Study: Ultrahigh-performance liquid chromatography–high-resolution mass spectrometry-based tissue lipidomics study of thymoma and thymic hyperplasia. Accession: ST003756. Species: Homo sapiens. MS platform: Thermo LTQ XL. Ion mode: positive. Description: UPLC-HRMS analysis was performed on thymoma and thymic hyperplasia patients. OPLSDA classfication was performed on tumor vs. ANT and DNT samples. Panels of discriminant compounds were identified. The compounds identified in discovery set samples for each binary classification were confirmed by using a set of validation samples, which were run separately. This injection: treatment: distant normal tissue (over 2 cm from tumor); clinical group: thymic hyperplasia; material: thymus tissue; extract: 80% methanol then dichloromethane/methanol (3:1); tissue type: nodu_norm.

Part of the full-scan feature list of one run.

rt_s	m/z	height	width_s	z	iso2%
75	838.577	2.3e4	16	1	-
75	674.436	1.9e4	7	-	-
75	524.454	1.2e4	5	-	-
75	198.762	9.6e3	11	-	-
75	1019.698	9.5e3	6	1	-
75	507.359	8.4e3	9	-	-
75	364.340	8.2e3	11	-	-
75	1001.651	7.6e3	5	-	-
76	585.530	3.6e4	7	1	-
76	648.420	2.7e4	11	-	-
76	320.234	2.2e4	6	-	-
76	482.305	2.0e4	5	-	-
76	458.304	1.2e4	11	-	-
76	805.538	1.2e4	11	-	-
76	1031.699	1.2e4	7	1	-
76	366.230	9.5e3	12	-	-
76	482.296	8.6e3	7	-	-
76	535.397	7.3e3	5	-	-
76	356.351	7.1e3	9	-	-
76	444.361	7.0e3	10	-	-
76	692.446	5.9e3	13	-	-
77	806.514	9.0e3	11	-	-
77	437.191	7.0e3	9	-	-
77	964.709	6.7e3	5	-	-
78	146.165	7.8e4	7	-	-
78	924.577	2.9e4	16	1	-
78	563.536	1.9e4	5	-	-
78	983.606	1.1e4	7	1	-
78	563.567	1.0e4	9	-	-
78	483.337	8.5e3	7	-	-
78	563.572	8.5e3	7	-	-
78	850.561	8.0e3	10	-	-
78	188.175	7.6e3	8	-	-
78	1007.628	7.0e3	6	-	-
78	120.582	6.3e3	6	-	-
79	244.190	4.8e4	7	1	-
79	408.307	2.7e4	9	-	-
79	105.041	2.4e4	8	-	-
79	353.265	2.2e4	5	-	-
79	576.399	1.7e4	7	-	-
